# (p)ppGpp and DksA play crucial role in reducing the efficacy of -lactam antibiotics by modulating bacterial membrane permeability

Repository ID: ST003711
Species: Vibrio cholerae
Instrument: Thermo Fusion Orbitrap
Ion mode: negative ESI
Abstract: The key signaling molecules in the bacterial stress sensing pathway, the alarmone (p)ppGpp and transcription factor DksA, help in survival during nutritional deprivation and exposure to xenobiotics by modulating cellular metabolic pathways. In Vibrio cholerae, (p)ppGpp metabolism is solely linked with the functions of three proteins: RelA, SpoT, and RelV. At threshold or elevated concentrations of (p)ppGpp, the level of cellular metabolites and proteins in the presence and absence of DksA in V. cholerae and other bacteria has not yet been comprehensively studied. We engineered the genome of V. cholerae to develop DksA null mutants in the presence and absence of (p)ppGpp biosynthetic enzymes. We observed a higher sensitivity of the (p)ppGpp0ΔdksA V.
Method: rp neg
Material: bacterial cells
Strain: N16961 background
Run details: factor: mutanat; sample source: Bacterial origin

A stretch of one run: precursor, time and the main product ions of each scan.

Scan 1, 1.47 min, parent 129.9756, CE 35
[52.3955,0.02]
[53.4079,0.02]
[58.5573,0.03]
[61.9881,1.00]
[91.2997,0.02]
[104.0923,0.03]

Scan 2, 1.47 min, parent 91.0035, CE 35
[51.6251,0.82]
[52.2911,0.96]
[54.9006,0.83]
[61.5710,0.90]
[65.9083,1.00]
[76.3856,0.84]
[77.1741,0.83]
[78.3004,0.90]
[86.3938,0.76]

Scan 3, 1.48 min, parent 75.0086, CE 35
[51.8218,0.07]
[75.0085,1.00]

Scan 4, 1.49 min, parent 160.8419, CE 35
[64.0233,0.31]
[75.0593,0.30]
[81.8696,0.28]
[97.0529,0.28]
[160.8418,1.00]

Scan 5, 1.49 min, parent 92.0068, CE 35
[56.9240,0.88]
[59.6992,0.95]
[75.9026,0.97]
[76.4513,1.00]

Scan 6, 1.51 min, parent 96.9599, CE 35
[54.0591,0.04]
[78.9588,0.95]
[79.9571,0.43]
[96.9598,1.00]

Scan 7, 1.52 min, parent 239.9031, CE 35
[60.3412,0.82]
[63.8881,0.85]
[75.5879,0.82]
[83.7904,0.92]
[88.7229,0.88]
[92.7886,0.82]
[101.2065,0.96]
[106.1276,0.82]
[110.3115,0.96]
[116.3076,0.72]
[120.2099,0.76]
[140.4379,1.00]
[167.6298,0.83]

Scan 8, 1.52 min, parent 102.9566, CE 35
[50.6529,0.84]
[52.8049,0.83]
[57.5491,0.95]
[74.1388,1.00]
[86.8453,0.92]
[87.9329,0.81]

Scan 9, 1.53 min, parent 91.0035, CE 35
[64.4552,0.93]
[80.2536,0.86]
[82.0792,0.98]
[84.8836,0.81]
[86.3543,1.00]

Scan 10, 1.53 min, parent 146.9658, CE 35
[61.9881,1.00]
[129.0189,0.03]

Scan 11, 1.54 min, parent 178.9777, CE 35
[88.9384,0.09]
[90.9978,1.00]
[94.9928,0.11]
[103.8898,0.10]
[124.9687,0.08]
[134.9875,0.92]

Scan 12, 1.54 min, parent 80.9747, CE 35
[57.6612,0.96]
[59.7428,0.89]
[59.8172,0.87]
[73.8031,1.00]
